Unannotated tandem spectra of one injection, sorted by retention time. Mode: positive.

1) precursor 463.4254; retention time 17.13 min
87.0552 100, 94.0648 5, 360.3261 40, 361.3281 15, 463.4251 89

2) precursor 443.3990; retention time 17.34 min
144.0810 10, 440.4196 6, 443.3993 100

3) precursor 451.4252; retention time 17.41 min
87.0552 100, 88.0584 3, 104.0817 5, 144.0807 4, 451.4250 74

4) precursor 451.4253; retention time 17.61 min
87.0553 100, 88.0583 3, 451.4254 87

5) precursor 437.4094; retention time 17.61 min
87.0553 100, 88.0588 4, 437.4093 80

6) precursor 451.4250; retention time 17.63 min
87.0553 100, 88.0583 4, 451.4252 76

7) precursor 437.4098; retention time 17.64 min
87.0554 100, 437.4097 86

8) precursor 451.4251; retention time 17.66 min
87.0553 100, 88.0583 4, 451.4254 75

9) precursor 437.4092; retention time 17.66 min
87.0554 100, 437.4096 83

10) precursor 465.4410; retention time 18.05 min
87.0557 98, 465.4414 100

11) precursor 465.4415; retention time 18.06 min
87.0556 100, 465.4413 95

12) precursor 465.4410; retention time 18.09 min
87.0553 100, 465.4408 90

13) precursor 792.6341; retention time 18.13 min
104.1070 18, 132.1015 7, 184.0731 100, 185.0769 4, 790.6322 10, 792.6362 19

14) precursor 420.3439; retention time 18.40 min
376.2599 18, 377.2628 4, 420.3448 100

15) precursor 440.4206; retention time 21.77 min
87.0558 14, 104.0816 90, 354.3734 6, 440.4207 100

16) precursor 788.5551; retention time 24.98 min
86.0961 6, 124.9991 3, 146.9810 13, 184.0723 100, 185.0752 5, 788.5540 17

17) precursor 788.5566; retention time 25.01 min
86.0962 8, 124.9983 4, 146.9809 14, 184.0723 100, 185.0749 5, 605.4895 4, 788.5547 25

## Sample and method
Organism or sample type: Callyspongia (sponge)
Sample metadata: material: frozen sponge tissue; method: C18 reversed phase, positive ESI, Bruker ImpactII Qq-TOF; setting: Solomon Islands; extract: dichloromethane-methanol (1:1)
Study: Mass spec data for marine sponges of disparate phylogeny
Repository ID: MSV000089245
